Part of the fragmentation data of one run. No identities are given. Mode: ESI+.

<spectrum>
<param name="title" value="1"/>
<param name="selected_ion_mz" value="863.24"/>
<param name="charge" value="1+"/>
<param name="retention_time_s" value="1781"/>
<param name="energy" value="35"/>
<MZ>529.41 602.92 650.11 697.26 726.92 765.33 767.02 845.27</MZ>
<abundance>151 242 333 444 284 358 1000 797</abundance>
</spectrum>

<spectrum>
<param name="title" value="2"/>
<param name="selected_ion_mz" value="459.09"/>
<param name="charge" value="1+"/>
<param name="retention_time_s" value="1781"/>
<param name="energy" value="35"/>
<MZ>175.19 243.14 270.20 276.36 312.04 346.22 354.31 355.88 414.02 417.66 429.49 442.65 443.65 448.13</MZ>
<abundance>356 276 331 281 269 266 652 321 329 780 515 946 1000 364</abundance>
</spectrum>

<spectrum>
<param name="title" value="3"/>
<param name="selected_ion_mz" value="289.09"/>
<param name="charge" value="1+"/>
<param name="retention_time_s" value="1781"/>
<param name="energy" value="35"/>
<MZ>126.95</MZ>
<abundance>1000</abundance>
</spectrum>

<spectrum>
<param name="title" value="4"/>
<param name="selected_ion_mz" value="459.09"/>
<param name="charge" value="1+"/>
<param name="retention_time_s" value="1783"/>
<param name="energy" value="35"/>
<MZ>165.94 245.37 261.28 346.26 363.36 394.83 408.14 411.33 414.52 415.88 435.71 440.90 442.17 451.02</MZ>
<abundance>222 224 260 344 490 446 219 295 261 1000 219 205 362 202</abundance>
</spectrum>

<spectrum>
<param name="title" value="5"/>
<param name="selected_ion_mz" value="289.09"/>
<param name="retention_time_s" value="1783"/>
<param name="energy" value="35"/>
<MZ>126.89</MZ>
<abundance>1000</abundance>
</spectrum>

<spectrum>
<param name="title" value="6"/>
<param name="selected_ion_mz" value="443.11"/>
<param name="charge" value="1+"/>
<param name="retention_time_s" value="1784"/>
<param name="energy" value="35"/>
<MZ>317.06 318.11</MZ>
<abundance>577 1000</abundance>
</spectrum>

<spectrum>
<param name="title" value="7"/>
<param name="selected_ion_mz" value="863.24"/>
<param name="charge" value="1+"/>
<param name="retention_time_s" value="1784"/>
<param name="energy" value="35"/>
<MZ>638.60 682.94 753.73 765.13 805.06 832.91 836.90 841.16 845.27</MZ>
<abundance>230 134 394 451 727 491 1000 350 253</abundance>
</spectrum>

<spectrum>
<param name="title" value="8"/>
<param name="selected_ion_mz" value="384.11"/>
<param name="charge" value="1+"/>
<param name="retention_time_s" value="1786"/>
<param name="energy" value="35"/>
<MZ>252.03</MZ>
<abundance>1000</abundance>
</spectrum>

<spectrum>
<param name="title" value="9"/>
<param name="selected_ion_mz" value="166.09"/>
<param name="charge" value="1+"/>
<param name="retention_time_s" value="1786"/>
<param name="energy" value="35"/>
<MZ>119.90 148.96</MZ>
<abundance>1000 50</abundance>
</spectrum>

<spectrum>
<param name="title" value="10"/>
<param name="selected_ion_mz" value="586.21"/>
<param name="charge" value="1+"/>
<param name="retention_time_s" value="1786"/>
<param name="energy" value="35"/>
<MZ>214.74 353.29 358.74 420.89 425.14 500.12 519.81 539.92 540.56 542.90 568.03 570.97 575.60 576.67</MZ>
<abundance>212 216 140 613 157 1000 144 448 389 219 322 204 150 265</abundance>
</spectrum>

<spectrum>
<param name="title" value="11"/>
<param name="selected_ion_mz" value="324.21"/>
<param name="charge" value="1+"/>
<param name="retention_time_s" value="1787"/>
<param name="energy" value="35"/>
<MZ>268.12</MZ>
<abundance>1000</abundance>
</spectrum>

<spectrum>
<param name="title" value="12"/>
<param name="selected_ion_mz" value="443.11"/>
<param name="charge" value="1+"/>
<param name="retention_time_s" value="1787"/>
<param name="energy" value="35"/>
<MZ>281.26 282.18 312.05 317.05 318.16</MZ>
<abundance>71 62 58 630 1000</abundance>
</spectrum>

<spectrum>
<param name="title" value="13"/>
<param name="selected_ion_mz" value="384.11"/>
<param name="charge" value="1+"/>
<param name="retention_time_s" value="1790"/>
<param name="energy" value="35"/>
<MZ>252.02</MZ>
<abundance>1000</abundance>
</spectrum>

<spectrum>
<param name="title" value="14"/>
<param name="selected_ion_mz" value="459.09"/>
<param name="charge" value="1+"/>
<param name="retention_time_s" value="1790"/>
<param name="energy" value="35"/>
<MZ>297.28 301.13 344.29 353.96 362.66 369.33 388.65 407.56 408.36 415.59 440.27 441.25 443.27 447.34</MZ>
<abundance>271 472 460 564 1000 297 365 556 417 853 271 763 913 668</abundance>
</spectrum>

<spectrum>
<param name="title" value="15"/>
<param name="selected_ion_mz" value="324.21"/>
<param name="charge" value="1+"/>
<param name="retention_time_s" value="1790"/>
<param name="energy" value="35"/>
<MZ>268.09</MZ>
<abundance>1000</abundance>
</spectrum>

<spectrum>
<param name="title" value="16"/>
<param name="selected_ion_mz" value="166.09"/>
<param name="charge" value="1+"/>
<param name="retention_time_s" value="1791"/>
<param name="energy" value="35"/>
<MZ>119.91 148.98</MZ>
<abundance>1000 44</abundance>
</spectrum>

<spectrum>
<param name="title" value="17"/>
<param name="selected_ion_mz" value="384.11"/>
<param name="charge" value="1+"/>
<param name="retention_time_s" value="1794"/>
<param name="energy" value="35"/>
<MZ>252.04</MZ>
<abundance>1000</abundance>
</spectrum>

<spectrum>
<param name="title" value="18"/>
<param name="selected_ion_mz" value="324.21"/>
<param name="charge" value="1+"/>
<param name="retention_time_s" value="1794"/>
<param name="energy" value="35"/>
<MZ>268.15</MZ>
<abundance>1000</abundance>
</spectrum>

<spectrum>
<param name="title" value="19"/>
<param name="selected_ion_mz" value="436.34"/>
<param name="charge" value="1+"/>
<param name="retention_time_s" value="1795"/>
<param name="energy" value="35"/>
<MZ>390.95 418.37</MZ>
<abundance>1000 116</abundance>
</spectrum>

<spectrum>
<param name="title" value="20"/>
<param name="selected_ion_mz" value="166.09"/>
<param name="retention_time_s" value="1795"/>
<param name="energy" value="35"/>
<MZ>119.92 148.96</MZ>
<abundance>1000 42</abundance>
</spectrum>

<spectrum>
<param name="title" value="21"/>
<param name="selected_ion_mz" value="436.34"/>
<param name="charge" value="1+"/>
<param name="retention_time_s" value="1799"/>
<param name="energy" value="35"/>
<MZ>390.96 417.99</MZ>
<abundance>1000 75</abundance>
</spectrum>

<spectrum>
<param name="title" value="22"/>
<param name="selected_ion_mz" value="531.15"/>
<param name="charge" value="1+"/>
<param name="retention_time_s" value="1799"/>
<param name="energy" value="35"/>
<MZ>283.15 311.82 399.36 414.00 418.23 441.04 443.27 458.70 474.84 478.21 491.08 512.66 513.30 522.46</MZ>
<abundance>515 346 769 467 348 680 742 733 828 403 1000 716 462 708</abundance>
</spectrum>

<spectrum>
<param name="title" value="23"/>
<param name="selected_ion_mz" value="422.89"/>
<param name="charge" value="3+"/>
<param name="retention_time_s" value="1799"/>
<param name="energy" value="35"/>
<MZ>181.99 301.07 324.84 353.47 362.80 378.81 407.74 511.19 529.52 543.51 544.38 565.41 619.39 785.47</MZ>
<abundance>201 242 98 988 271 128 440 102 125 1000 69 146 113 191</abundance>
</spectrum>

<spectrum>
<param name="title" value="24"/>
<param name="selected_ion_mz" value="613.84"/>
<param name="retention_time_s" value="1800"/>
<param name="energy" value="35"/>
<MZ>270.23 294.27 355.02 439.52 448.03 453.38 480.59 482.04 484.22 490.71 557.38 569.62 587.84 596.49</MZ>
<abundance>413 283 575 263 301 483 525 457 594 577 545 300 1000 932</abundance>
</spectrum>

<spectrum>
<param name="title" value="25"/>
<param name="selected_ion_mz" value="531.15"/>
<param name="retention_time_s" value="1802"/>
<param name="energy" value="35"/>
<MZ>236.16 294.43 397.04 397.91 399.76 413.22 415.80 445.30 448.09 489.45 493.89 499.36 512.30 521.50</MZ>
<abundance>227 281 255 488 215 264 188 294 276 499 347 1000 218 362</abundance>
</spectrum>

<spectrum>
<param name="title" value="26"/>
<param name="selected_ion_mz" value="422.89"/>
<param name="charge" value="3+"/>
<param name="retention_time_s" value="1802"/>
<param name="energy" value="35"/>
<MZ>181.99 301.11 324.64 353.39 362.74 378.75 407.79 511.27 529.56 543.51 565.56 619.45 785.51 786.43</MZ>
<abundance>193 220 135 836 135 113 354 95 91 1000 111 136 117 75</abundance>
</spectrum>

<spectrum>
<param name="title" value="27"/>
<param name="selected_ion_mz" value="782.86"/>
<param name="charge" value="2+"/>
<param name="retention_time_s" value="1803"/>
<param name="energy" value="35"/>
<MZ>526.09 544.08 603.09 607.43 625.33 643.19 661.29 668.39 709.32 755.93 764.60 904.39 905.50 1003.48</MZ>
<abundance>58 73 57 88 130 259 60 111 109 56 91 1000 103 88</abundance>
</spectrum>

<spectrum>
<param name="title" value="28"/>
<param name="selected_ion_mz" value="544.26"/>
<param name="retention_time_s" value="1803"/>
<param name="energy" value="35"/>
<MZ>169.04 197.03 286.11 338.15 409.04 437.13 455.18 508.09 526.09 527.26</MZ>
<abundance>62 161 920 42 61 769 83 146 1000 45</abundance>
</spectrum>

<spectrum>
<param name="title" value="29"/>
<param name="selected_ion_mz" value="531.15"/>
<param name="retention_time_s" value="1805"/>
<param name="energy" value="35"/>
<MZ>369.37 394.55 426.50 441.07 463.74 487.32 488.39 497.92 513.29 514.03 519.40 522.07 523.32 524.31</MZ>
<abundance>262 316 484 369 255 362 276 562 1000 391 875 654 299 310</abundance>
</spectrum>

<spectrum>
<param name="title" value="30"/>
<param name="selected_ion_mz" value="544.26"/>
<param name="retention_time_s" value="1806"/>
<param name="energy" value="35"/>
<MZ>197.01 286.23 409.12 437.17 455.05 508.25 526.15</MZ>
<abundance>76 1000 71 682 128 94 731</abundance>
</spectrum>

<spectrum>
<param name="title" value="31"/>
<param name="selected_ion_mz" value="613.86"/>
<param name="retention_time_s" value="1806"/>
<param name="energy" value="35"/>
<MZ>256.08 393.70 434.22 476.45 484.10 510.80 517.66 547.31 577.12 583.05 591.66 595.23 596.31 613.63</MZ>
<abundance>413 239 468 490 781 274 358 344 426 723 842 402 1000 431</abundance>
</spectrum>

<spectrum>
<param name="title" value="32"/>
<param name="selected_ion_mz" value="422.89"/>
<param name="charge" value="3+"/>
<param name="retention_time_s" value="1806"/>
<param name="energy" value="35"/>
<MZ>165.02 182.02 301.12 353.44 362.67 378.89 388.85 407.86 511.34 543.35 543.98 565.55 619.27 785.41</MZ>
<abundance>143 257 234 1000 314 172 142 448 203 827 504 192 198 158</abundance>
</spectrum>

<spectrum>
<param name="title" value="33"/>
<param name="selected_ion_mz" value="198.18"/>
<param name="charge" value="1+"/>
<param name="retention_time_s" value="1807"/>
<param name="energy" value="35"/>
<MZ>68.84 80.85 82.91 92.87 94.84 96.89 99.93 106.85 110.95 114.02 120.99 128.04 163.09 180.00</MZ>
<abundance>557 474 824 424 530 1000 362 524 489 318 495 208 202 442</abundance>
</spectrum>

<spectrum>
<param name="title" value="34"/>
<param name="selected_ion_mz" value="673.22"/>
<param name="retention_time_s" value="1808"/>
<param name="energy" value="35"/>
<MZ>333.05 411.73 415.47 504.93 541.54 544.42 552.93 575.36 626.42 633.46 637.93 639.44 643.08 655.10</MZ>
<abundance>595 304 352 144 315 177 150 227 661 208 201 448 157 1000</abundance>
</spectrum>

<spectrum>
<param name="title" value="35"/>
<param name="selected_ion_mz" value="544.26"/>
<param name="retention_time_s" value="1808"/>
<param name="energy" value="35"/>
<MZ>169.07 196.94 286.21 383.43 409.16 436.56 437.19 455.30 508.11 526.04 529.30</MZ>
<abundance>63 78 1000 58 44 80 718 90 104 750 71</abundance>
</spectrum>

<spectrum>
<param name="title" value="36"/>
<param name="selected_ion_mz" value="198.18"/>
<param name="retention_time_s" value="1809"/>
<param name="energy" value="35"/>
<MZ>68.83 80.86 82.91 92.94 94.95 96.91 100.01 106.97 110.88 113.98 121.02 125.00 128.07 180.05</MZ>
<abundance>493 523 1000 424 351 875 252 497 349 283 525 238 298 387</abundance>
</spectrum>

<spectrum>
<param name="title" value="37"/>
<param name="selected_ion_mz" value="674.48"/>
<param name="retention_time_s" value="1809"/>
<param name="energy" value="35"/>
<MZ>373.29 416.18 429.41 448.07 482.32 494.11 509.20 512.14 543.43 571.00 575.32 601.43 605.92 630.69</MZ>
<abundance>630 269 254 277 218 247 522 393 542 334 931 1000 566 268</abundance>
</spectrum>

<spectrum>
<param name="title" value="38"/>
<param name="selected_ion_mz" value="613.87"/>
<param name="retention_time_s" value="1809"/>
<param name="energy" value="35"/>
<MZ>300.35 321.40 401.21 419.30 467.16 484.18 485.34 510.65 548.42 560.92 587.51 595.18 595.98 601.93</MZ>
<abundance>482 363 492 494 438 550 637 365 468 668 501 415 1000 662</abundance>
</spectrum>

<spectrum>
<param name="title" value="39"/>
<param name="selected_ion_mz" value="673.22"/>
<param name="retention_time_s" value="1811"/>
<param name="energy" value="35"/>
<MZ>282.40 355.84 365.09 370.89 415.13 440.92 470.95 499.31 511.24 518.42 544.77 616.37 654.71 656.51</MZ>
<abundance>434 552 230 271 1000 302 260 255 395 317 244 392 357 657</abundance>
</spectrum>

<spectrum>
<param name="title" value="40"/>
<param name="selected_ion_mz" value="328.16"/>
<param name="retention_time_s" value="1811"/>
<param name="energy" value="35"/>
<MZ>102.94 148.84 283.01 310.63</MZ>
<abundance>46 388 56 1000</abundance>
</spectrum>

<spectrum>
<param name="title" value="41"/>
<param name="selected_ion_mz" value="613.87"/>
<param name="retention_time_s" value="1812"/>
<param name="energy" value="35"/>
<MZ>315.36 440.03 466.30 482.42 484.05 499.10 510.72 537.94 555.20 558.81 578.15 583.72 595.22 604.51</MZ>
<abundance>498 602 519 394 604 374 755 892 744 395 410 408 782 1000</abundance>
</spectrum>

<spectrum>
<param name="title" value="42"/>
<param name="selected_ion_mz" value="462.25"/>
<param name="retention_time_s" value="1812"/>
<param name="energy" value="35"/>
<MZ>144.03 161.00 241.99 301.16 353.38 362.77 397.79 407.68 415.52 417.19 422.43 426.76 443.29 445.96</MZ>
<abundance>112 77 114 185 628 293 150 294 1000 176 397 212 212 71</abundance>
</spectrum>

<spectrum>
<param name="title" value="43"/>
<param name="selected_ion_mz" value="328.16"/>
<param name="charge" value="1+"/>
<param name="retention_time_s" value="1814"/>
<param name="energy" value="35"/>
<MZ>102.92 148.84 309.46 310.65</MZ>
<abundance>44 368 66 1000</abundance>
</spectrum>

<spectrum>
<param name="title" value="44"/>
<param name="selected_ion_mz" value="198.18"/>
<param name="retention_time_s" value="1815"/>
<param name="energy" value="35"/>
<MZ>68.94 80.94 82.81 92.98 94.98 96.87 99.98 106.93 110.95 113.98 120.97 125.03 128.00 180.06</MZ>
<abundance>491 466 1000 435 479 812 288 585 320 291 562 254 263 448</abundance>
</spectrum>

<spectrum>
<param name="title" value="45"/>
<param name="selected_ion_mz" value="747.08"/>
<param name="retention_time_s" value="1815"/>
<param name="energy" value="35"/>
<MZ>243.11 261.04 370.86 472.50 584.64 596.31 631.02 685.65 691.38 693.04 702.33 723.13 724.95 729.24</MZ>
<abundance>161 558 130 196 394 217 264 131 290 135 555 1000 139 424</abundance>
</spectrum>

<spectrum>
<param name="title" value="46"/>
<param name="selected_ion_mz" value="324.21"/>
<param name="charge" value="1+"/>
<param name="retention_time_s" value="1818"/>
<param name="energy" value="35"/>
<MZ>268.12</MZ>
<abundance>1000</abundance>
</spectrum>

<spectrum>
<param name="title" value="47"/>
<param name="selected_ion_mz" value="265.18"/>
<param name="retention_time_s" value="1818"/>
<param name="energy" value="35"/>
<MZ>149.03 174.84 184.04 185.04 191.01 193.71 200.06 204.96 219.00 220.10 237.06 247.05 256.00 256.73</MZ>
<abundance>98 88 117 100 250 102 119 153 293 1000 173 936 468 91</abundance>
</spectrum>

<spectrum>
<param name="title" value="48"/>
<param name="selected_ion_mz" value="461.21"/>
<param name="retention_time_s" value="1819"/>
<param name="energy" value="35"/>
<MZ>207.13 241.98 314.03 415.08 436.68 443.17 451.56</MZ>
<abundance>52 1000 60 72 58 106 56</abundance>
</spectrum>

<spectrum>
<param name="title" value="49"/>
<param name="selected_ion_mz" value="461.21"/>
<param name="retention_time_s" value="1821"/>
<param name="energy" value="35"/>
<MZ>242.07 412.02 417.92 425.05 443.19 452.37</MZ>
<abundance>1000 59 84 41 183 50</abundance>
</spectrum>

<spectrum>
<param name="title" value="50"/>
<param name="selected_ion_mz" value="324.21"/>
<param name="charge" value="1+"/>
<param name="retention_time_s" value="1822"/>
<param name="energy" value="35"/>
<MZ>268.14</MZ>
<abundance>1000</abundance>
</spectrum>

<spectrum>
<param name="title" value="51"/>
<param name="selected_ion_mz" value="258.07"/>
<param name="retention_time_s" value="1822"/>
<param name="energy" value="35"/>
<MZ>127.79 163.86 168.93 176.87 211.91 213.01 216.92 225.84 229.16 230.06 240.03 241.00 242.47 248.86</MZ>
<abundance>492 66 216 83 210 64 182 139 95 83 1000 79 103 74</abundance>
</spectrum>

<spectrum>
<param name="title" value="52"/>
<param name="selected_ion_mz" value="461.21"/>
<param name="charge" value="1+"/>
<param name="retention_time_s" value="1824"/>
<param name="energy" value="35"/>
<MZ>242.05 331.28 443.25</MZ>
<abundance>1000 56 151</abundance>
</spectrum>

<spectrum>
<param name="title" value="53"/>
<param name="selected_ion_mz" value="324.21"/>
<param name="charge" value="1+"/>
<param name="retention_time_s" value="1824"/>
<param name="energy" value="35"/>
<MZ>268.13</MZ>
<abundance>1000</abundance>
</spectrum>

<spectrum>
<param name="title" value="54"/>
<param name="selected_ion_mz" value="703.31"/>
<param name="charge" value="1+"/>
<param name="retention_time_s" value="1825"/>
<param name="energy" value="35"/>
<MZ>326.00 344.22 421.33 427.24 445.36 510.20 520.21 538.19 556.36 667.31 684.61 685.35</MZ>
<abundance>50 1000 71 67 136 164 101 704 134 316 70 560</abundance>
</spectrum>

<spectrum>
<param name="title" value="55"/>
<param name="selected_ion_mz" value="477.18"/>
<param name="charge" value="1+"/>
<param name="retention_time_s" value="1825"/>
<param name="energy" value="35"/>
<MZ>247.06 258.23 287.02 328.34 347.05 388.04 397.28 411.25 415.01 434.45 436.13 441.24 459.21 464.68</MZ>
<abundance>80 196 117 100 312 110 203 87 74 120 153 95 1000 105</abundance>
</spectrum>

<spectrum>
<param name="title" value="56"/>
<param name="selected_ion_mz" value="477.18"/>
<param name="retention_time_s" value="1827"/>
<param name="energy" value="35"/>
<MZ>246.97 258.12 315.07 333.90 347.11 368.31 397.12 411.20 415.11 439.92 441.06 459.11 464.74 468.35</MZ>
<abundance>100 494 152 95 755 89 206 138 208 87 269 1000 91 115</abundance>
</spectrum>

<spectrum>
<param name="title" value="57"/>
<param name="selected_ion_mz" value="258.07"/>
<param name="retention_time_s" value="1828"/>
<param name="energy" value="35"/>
<MZ>127.95 168.98 199.12 200.04 212.06 216.28 217.02 226.13 230.15 234.88 239.42 240.15 241.06 249.26</MZ>
<abundance>556 628 147 407 272 230 393 288 243 151 212 1000 150 247</abundance>
</spectrum>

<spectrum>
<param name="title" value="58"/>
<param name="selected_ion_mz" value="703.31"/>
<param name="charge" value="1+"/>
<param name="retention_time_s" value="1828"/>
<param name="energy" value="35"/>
<MZ>344.24 392.70 445.18 510.15 520.09 538.18 556.30 645.69 667.30 685.33</MZ>
<abundance>991 47 130 167 40 1000 174 50 638 875</abundance>
</spectrum>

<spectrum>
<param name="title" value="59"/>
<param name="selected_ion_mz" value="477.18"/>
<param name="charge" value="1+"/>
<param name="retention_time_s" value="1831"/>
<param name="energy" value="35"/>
<MZ>258.08 269.01 280.08 287.18 329.18 347.11 388.11 432.91 441.18 447.41 453.21 459.20 460.13 468.51</MZ>
<abundance>561 152 144 118 229 394 127 141 353 135 137 1000 155 172</abundance>
</spectrum>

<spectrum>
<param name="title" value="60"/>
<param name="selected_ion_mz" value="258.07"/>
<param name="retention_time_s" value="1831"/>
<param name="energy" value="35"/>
<MZ>127.79 161.15 168.99 193.94 198.19 200.01 210.06 217.01 225.98 230.04 239.94 241.10 247.74 248.56</MZ>
<abundance>453 61 266 67 90 211 77 264 101 88 1000 143 64 195</abundance>
</spectrum>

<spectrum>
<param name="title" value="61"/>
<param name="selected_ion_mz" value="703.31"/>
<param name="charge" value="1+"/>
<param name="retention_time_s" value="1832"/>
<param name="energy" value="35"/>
<MZ>326.30 342.26 344.20 360.13 445.27 510.11 520.26 538.22 556.19 650.08 667.30 685.30 694.51</MZ>
<abundance>54 51 1000 53 230 188 64 683 258 47 621 713 47</abundance>
</spectrum>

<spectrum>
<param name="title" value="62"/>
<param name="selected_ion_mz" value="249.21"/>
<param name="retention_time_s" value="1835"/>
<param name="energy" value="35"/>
<MZ>100.82 103.88 114.87 116.95 172.91 174.94 230.96</MZ>
<abundance>50 42 356 146 1000 101 193</abundance>
</spectrum>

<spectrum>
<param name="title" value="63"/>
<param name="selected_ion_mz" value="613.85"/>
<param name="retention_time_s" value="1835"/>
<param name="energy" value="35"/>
<MZ>355.30 395.15 398.28 421.89 484.14 485.11 516.28 529.32 564.46 565.30 568.94 573.18 594.98 596.10</MZ>
<abundance>648 612 305 241 1000 331 375 254 387 522 245 326 230 306</abundance>
</spectrum>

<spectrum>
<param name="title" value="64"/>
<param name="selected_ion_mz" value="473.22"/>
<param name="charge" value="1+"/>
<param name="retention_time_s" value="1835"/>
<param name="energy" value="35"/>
<MZ>215.11 455.15</MZ>
<abundance>1000 576</abundance>
</spectrum>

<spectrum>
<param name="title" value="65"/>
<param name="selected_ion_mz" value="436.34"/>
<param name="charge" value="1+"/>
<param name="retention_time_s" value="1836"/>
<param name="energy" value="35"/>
<MZ>149.00 390.97 418.18</MZ>
<abundance>52 1000 87</abundance>
</spectrum>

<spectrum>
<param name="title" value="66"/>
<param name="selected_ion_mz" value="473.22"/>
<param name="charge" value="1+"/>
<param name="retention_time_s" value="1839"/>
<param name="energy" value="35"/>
<MZ>215.05 341.21 436.92 455.21</MZ>
<abundance>1000 49 53 646</abundance>
</spectrum>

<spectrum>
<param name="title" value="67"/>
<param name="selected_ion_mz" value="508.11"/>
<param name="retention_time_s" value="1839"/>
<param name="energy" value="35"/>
<MZ>170.89 259.95 302.04 350.02 454.34 472.23 474.87 490.06</MZ>
<abundance>689 1000 56 96 43 217 56 425</abundance>
</spectrum>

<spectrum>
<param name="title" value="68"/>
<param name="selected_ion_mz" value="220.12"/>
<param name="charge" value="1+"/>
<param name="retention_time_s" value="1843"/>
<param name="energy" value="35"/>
<MZ>89.84 115.87 183.99 202.00</MZ>
<abundance>408 47 243 1000</abundance>
</spectrum>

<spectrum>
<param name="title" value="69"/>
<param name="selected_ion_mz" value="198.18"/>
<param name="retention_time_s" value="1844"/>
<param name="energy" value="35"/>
<MZ>68.92 80.88 82.92 92.93 94.86 96.95 99.93 106.95 110.84 113.97 121.01 125.01 128.03 180.00</MZ>
<abundance>474 471 1000 422 491 950 360 506 291 295 542 283 276 405</abundance>
</spectrum>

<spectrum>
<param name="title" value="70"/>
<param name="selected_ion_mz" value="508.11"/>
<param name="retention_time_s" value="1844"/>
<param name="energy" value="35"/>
<MZ>170.94 260.02 302.09 328.35 350.16 360.12 379.52 411.63 422.24 454.22 472.09 478.38 490.09 498.64</MZ>
<abundance>897 1000 55 45 68 57 55 51 71 91 295 81 763 73</abundance>
</spectrum>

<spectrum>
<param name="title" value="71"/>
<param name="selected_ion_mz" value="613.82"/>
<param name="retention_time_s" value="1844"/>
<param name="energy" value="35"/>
<MZ>429.18 445.18 483.48 484.27 515.04 516.26 517.23 544.46 553.65 556.95 564.52 568.19 595.56 602.26</MZ>
<abundance>113 182 127 169 197 1000 349 267 129 243 110 292 200 243</abundance>
</spectrum>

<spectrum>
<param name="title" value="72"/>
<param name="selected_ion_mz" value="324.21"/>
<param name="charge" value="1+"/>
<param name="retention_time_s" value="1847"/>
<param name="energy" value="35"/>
<MZ>268.11</MZ>
<abundance>1000</abundance>
</spectrum>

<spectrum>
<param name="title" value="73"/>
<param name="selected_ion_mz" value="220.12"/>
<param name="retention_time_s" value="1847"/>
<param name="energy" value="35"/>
<MZ>89.84 115.80 174.09 184.01 202.01</MZ>
<abundance>415 43 58 259 1000</abundance>
</spectrum>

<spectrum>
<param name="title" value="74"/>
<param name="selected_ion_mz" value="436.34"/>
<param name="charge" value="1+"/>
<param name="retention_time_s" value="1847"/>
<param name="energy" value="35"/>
<MZ>148.94 390.92 428.34</MZ>
<abundance>55 1000 46</abundance>
</spectrum>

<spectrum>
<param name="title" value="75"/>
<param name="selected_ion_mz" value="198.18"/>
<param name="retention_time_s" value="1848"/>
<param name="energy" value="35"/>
<MZ>68.84 80.88 82.91 92.96 94.90 96.93 99.98 106.95 110.98 113.97 120.99 124.85 127.98 180.00</MZ>
<abundance>557 634 996 619 501 1000 303 604 382 378 635 260 242 519</abundance>
</spectrum>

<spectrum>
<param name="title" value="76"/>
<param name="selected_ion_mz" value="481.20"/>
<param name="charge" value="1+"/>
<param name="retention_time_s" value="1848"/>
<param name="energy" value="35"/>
<MZ>277.19 319.14</MZ>
<abundance>62 1000</abundance>
</spectrum>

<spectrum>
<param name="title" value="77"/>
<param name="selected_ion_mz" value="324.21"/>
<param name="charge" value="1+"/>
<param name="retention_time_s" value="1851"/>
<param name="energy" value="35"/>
<MZ>268.11</MZ>
<abundance>1000</abundance>
</spectrum>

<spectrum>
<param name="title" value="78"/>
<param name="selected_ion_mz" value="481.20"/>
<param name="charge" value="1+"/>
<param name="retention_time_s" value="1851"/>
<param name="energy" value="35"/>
<MZ>319.19</MZ>
<abundance>1000</abundance>
</spectrum>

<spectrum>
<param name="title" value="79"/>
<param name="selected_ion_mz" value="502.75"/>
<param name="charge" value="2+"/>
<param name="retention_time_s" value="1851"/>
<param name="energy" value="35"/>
<MZ>173.02 201.03 262.12 390.24 484.28 485.23 493.86 574.31 615.20 804.42 805.54</MZ>
<abundance>180 133 42 151 126 93 61 47 45 1000 115</abundance>
</spectrum>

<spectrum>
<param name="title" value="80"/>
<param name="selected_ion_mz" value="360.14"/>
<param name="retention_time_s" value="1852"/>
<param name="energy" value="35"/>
<MZ>134.71 147.80 163.07 180.25 180.96 213.01 247.23 288.66 297.01 311.75 324.66 342.07 342.90 350.75</MZ>
<abundance>43 48 67 116 1000 203 66 58 49 75 305 460 636 136</abundance>
</spectrum>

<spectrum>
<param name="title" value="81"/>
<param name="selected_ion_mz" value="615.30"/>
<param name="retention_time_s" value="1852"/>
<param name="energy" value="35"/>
<MZ>197.02 286.12 326.04 330.10 397.18 415.27 418.29 436.56 494.01 503.91 508.14 526.19 597.31 607.25</MZ>
<abundance>110 799 52 76 114 240 48 56 112 60 76 1000 367 64</abundance>
</spectrum>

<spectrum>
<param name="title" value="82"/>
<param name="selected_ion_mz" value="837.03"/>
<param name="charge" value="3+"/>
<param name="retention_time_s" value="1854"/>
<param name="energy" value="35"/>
<MZ>500.00 599.13 631.95 694.02 756.36 799.69 825.41 938.23 947.23 948.08 986.45 996.74 1040.31 1087.47</MZ>
<abundance>61 57 55 83 60 121 73 60 1000 156 44 56 79 45</abundance>
</spectrum>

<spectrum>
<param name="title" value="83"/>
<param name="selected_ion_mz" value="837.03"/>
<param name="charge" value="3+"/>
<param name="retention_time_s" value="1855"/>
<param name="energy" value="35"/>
<MZ>500.07 599.13 694.02 756.43 799.67 825.34 938.22 947.15 948.05 986.46 996.68 1040.24 1087.48 1097.74</MZ>
<abundance>61 63 73 75 103 92 98 1000 53 52 67 90 47 61</abundance>
</spectrum>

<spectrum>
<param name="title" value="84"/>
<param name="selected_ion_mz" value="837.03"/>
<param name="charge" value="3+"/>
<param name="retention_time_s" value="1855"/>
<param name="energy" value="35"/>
<MZ>500.01 599.14 693.86 732.30 756.41 799.53 825.48 937.88 947.21 948.10 996.74 1040.00 1040.81 1168.46</MZ>
<abundance>77 91 91 62 92 130 92 62 1000 299 75 65 76 60</abundance>
</spectrum>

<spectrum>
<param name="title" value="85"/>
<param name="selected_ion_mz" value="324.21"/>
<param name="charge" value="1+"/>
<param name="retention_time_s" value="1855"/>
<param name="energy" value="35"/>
<MZ>268.14</MZ>
<abundance>1000</abundance>
</spectrum>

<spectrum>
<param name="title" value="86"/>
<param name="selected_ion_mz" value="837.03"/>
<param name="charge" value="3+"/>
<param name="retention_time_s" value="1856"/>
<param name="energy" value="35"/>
<MZ>500.08 599.15 631.93 694.00 756.37 799.51 800.29 825.30 938.69 947.23 948.20 996.87 1040.18 1097.69</MZ>
<abundance>82 83 93 92 85 86 72 101 87 1000 335 88 84 61</abundance>
</spectrum>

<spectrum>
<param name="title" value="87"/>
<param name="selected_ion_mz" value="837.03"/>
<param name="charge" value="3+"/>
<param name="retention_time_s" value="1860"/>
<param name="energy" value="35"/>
<MZ>500.06 599.02 631.81 756.34 766.24 799.81 937.93 938.62 947.24 948.03 986.37 1040.32 1087.43 1097.77</MZ>
<abundance>61 64 51 70 52 119 61 60 1000 133 52 63 52 60</abundance>
</spectrum>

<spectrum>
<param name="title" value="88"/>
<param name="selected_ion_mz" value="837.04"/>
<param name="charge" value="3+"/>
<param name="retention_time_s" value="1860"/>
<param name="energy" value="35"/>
<MZ>500.04 599.05 631.93 693.97 732.24 756.36 799.60 825.26 938.18 947.16 986.42 996.63 1087.42 1097.63</MZ>
<abundance>58 45 53 45 65 59 106 66 103 1000 43 83 50 69</abundance>
</spectrum>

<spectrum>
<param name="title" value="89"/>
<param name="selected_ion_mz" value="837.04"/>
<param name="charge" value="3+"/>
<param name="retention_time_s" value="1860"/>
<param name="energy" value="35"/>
<MZ>500.09 599.12 693.85 756.38 766.25 799.67 800.39 825.31 885.44 938.27 947.19 948.11 1040.31 1097.67</MZ>
<abundance>102 88 92 77 61 127 56 128 61 72 1000 311 99 68</abundance>
</spectrum>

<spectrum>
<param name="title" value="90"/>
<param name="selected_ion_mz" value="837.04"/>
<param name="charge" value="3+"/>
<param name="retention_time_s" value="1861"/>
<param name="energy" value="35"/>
<MZ>500.02 599.08 632.03 694.13 732.34 756.38 799.62 800.28 825.61 938.16 947.19 948.23 996.72 1040.26</MZ>
<abundance>67 71 73 66 54 65 108 61 78 84 1000 373 80 95</abundance>
</spectrum>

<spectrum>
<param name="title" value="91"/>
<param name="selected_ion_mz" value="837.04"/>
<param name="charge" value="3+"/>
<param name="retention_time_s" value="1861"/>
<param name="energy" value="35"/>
<MZ>500.07 632.01 694.24 732.65 756.37 766.34 799.87 825.65 938.60 947.35 948.19 997.21 1040.73 1168.49</MZ>
<abundance>75 86 92 127 77 69 178 105 125 1000 555 100 82 71</abundance>
</spectrum>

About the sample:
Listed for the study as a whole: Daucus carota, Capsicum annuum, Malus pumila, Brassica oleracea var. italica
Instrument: LTQ-FT (Thermo Fisher Scientific)
Sample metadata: organism: Daucus carota; tissue: root; isolate: KDRI2022_SE62_KP003
Data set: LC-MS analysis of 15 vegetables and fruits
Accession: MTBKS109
